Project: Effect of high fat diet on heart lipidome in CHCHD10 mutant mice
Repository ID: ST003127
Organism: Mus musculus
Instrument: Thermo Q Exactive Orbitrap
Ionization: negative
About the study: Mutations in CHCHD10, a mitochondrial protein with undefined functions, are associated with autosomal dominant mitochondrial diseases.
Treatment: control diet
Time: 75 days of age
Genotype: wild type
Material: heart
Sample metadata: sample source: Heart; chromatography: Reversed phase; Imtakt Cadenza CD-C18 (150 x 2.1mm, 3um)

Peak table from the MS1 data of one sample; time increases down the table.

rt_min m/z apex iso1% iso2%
16.75 792.5530 4.9e5 - -
16.77 920.5656 5.7e5 - -
16.77 205.1475 3.0e5 - -
16.79 825.5053 4.3e5 - -
16.79 870.5715 2.5e5 - -
16.81 892.4653 3.6e5 - -
16.81 219.2807 7.1e4 - -
16.81 219.2757 6.3e4 - -
16.82 880.5988 6.0e5 - -
16.82 874.5595 4.3e5 - -
16.82 233.1542 8.4e4 - -
16.86 1596.1010 5.9e5 - -
16.86 231.9311 2.8e5 - -
16.86 918.4822 2.5e5 - -
16.88 758.5132 5.6e5 - -
16.88 908.5648 3.8e5 - -
16.90 1585.1247 4.0e5 - -
16.90 851.5214 2.8e5 - -
16.90 787.9452 1.9e5 - -
16.90 200.9545 6.4e4 - -
16.92 585.3285 5.1e5 43 -
16.92 1265.9804 4.8e5 - -
16.92 902.5532 3.0e5 - -
16.92 789.1204 9.4e4 - -
16.94 760.5148 4.2e5 54 -
16.96 200.8933 2.7e5 - -
16.98 772.5291 3.8e5 - -
16.98 775.5480 3.6e5 - -
16.98 1584.1215 3.4e5 - -
16.98 774.5854 1.8e5 - -
17.00 932.5189 3.3e5 - -
17.00 200.7679 1.1e5 - -
17.02 720.4978 5.8e5 - -
17.02 699.4956 4.3e5 60 -
17.03 1537.0496 5.2e5 128 50
17.03 801.9757 1.7e5 - -
17.05 1568.0904 6.1e5 94 -
17.05 1595.1177 3.4e5 74 -
17.05 833.5143 2.2e5 - -
17.05 1559.0511 1.9e5 - -
17.05 783.6428 1.9e5 - -
17.05 215.3900 6.4e4 - -
17.07 846.5702 5.1e5 - -
17.07 929.5368 3.8e5 - -
17.07 890.5933 3.4e5 - -
17.07 203.8556 7.4e4 - -
17.11 207.1465 2.2e5 - -
17.11 1466.9722 2.0e5 - -
17.11 1511.0355 1.8e5 136 -
17.11 880.5512 1.6e5 - -
17.11 233.1543 1.4e5 - -
17.13 898.5689 3.1e5 - -
17.13 891.5955 1.8e5 - -
17.13 912.5352 1.5e5 - -
17.13 207.3976 6.9e4 - -
17.15 958.5327 1.4e5 - -
17.19 822.5674 2.6e5 - -
17.19 1165.9887 2.0e5 - -
17.19 964.5512 1.5e5 - -
17.19 918.4818 9.7e4 - -
17.19 748.5616 7.4e4 - -
17.21 873.5515 2.7e5 65 -
17.21 894.5465 2.3e5 47 -
17.21 858.5228 2.3e5 50 -
17.21 849.5479 2.2e5 - -
17.21 847.5732 1.3e5 - -
17.21 903.5585 1.1e5 - -
17.21 759.5179 9.4e4 - -
17.21 312.1721 7.1e4 - -
17.21 766.5714 7.0e4 - -
17.23 249.9779 1.4e5 - -
17.23 235.9259 7.7e4 - -
17.25 946.5797 2.0e5 95 -
17.25 953.5364 2.0e5 72 -
17.25 1487.0327 1.7e5 119 -
17.25 868.5626 1.3e5 - -
17.25 724.5208 1.0e5 - -
17.25 689.5598 7.8e4 - -
17.25 650.9492 7.2e4 - -
17.25 752.5244 7.1e4 - -
17.26 904.5683 5.6e5 44 15
17.26 823.4853 2.0e5 51 -
17.26 1526.0239 1.5e5 - -
17.26 925.5928 1.5e5 - -
17.26 874.4829 1.4e5 - -
17.26 822.4741 1.3e5 - -
17.28 1496.0697 5.2e5 - -
17.28 899.5658 5.1e5 58 24
17.28 1528.0365 4.0e5 90 -
17.28 708.4980 3.7e5 40 -
17.28 1530.0831 3.1e5 - -
17.28 1502.0206 2.1e5 97 -
17.28 868.4661 1.9e5 - -
17.28 1583.1170 9.8e4 - -
17.28 346.0554 8.1e4 - -
17.30 723.5172 3.4e5 - -
17.30 823.5493 2.9e5 - -
17.30 801.5034 2.2e5 - -
17.30 1594.1190 1.1e5 - -
17.30 925.4405 8.1e4 - -
17.30 808.5505 7.2e4 - -
17.32 905.6109 3.9e5 31 -
17.32 696.4977 2.1e5 - -
17.32 1571.0911 1.9e5 - -
17.32 1566.9633 9.6e4 - -
17.32 634.8808 6.2e4 - -
17.32 1515.0530 6.1e4 - -
17.32 303.2328 4.8e4 - -
17.34 1581.1046 1.5e5 117 -
17.34 213.3976 7.9e4 - -
17.36 744.5632 2.0e5 59 -
17.36 1597.1051 1.9e5 - -
17.36 213.1467 1.8e5 - -
17.36 936.5380 1.4e5 - -
17.36 716.5165 1.2e5 - -
17.36 988.5530 1.1e5 - -
17.38 1522.0847 6.0e5 82 -
17.38 561.5228 4.3e5 28 -
17.38 1554.0542 3.4e5 61 -
17.38 827.5202 3.0e5 - -
17.38 894.4820 2.0e5 71 -
17.38 951.6084 1.9e5 - -
17.38 1513.0481 1.7e5 - -
17.38 1599.1181 1.5e5 - -
17.38 1527.0332 1.3e5 - -
17.38 201.6903 7.0e4 - -
17.40 1517.1300 4.1e5 85 -
17.40 734.5134 2.4e5 - -
17.40 1525.0937 1.6e5 - -
17.40 1552.0397 1.4e5 149 -
17.40 765.0868 9.2e4 - -
17.42 848.4851 2.1e5 62 -
17.42 737.5842 1.7e5 - -
17.44 832.5873 2.4e5 - -
17.44 895.5813 1.7e5 - -
17.44 847.5708 9.5e4 - -
17.44 207.1468 6.2e4 - -
17.46 845.5676 5.7e5 - -
17.46 865.5905 2.9e5 - -
17.46 769.5558 2.3e5 24 -
17.46 1598.1148 2.1e5 - -
17.46 554.4784 1.5e5 - -
17.46 898.5707 1.3e5 - -
17.46 1587.1382 1.0e5 - -
17.48 1576.1233 2.8e5 50 -
17.48 768.5561 2.6e5 - -
17.48 760.5514 1.8e5 43 -
17.48 814.5888 1.6e5 - -
17.48 787.5712 1.4e5 - -
17.48 862.5009 1.3e5 - -
17.48 868.5628 1.0e5 - -
17.48 578.5129 1.0e5 - -
17.49 800.5349 3.4e5 39 -
17.49 1594.1422 2.1e5 99 49
17.49 1559.1126 1.4e5 - -
17.49 880.5580 1.2e5 - -
17.49 1233.7838 1.2e5 - -
17.49 221.8941 1.1e5 - -
17.51 750.5433 2.8e5 47 -
17.51 1533.0942 1.5e5 - -
17.51 735.5170 7.8e4 - -
17.53 846.5674 2.5e5 - -
17.53 857.5148 2.1e5 - -
17.55 922.5759 3.1e5 68 -
17.55 871.5834 1.5e5 50 -
17.55 1291.7448 1.1e5 - -
17.55 1570.1089 8.4e4 - -
17.57 841.5230 4.0e5 - -
17.57 908.5639 2.6e5 - -
17.57 1275.7506 2.3e5 - -
17.57 773.6071 1.8e5 - -
17.57 875.5665 1.7e5 - -
17.57 857.5651 1.1e5 - -
17.57 758.5132 1.0e5 - -
17.57 1234.7867 8.4e4 - -
17.59 1556.1024 5.8e5 75 44
17.59 904.5685 5.5e5 49 -
17.59 311.1686 4.7e5 - -
17.59 1506.0863 3.1e5 78 -
17.59 801.5664 2.0e5 - -
17.59 1366.9773 1.6e5 - -
17.59 650.9483 1.3e5 - -
17.59 379.2682 1.0e5 - -
17.61 1513.0490 5.6e5 - -
17.61 1538.0957 5.3e5 108 57
17.61 1530.0889 4.7e5 121 -
17.61 231.9313 3.5e5 - -
17.61 1537.0427 3.5e5 - -
17.61 831.4876 3.4e5 - -
17.61 736.5520 3.1e5 - -
17.61 1554.0864 2.5e5 135 -
17.61 1430.0229 1.9e5 - -
17.63 894.4439 1.4e5 - -
17.63 236.1050 1.4e5 - -
17.65 933.5985 2.4e5 - -
17.65 632.8860 1.3e5 - -
17.65 309.1704 5.8e4 - -
17.67 1516.0104 5.9e5 89 48
17.67 1486.0238 1.9e5 - -
17.67 690.0070 1.8e5 - -
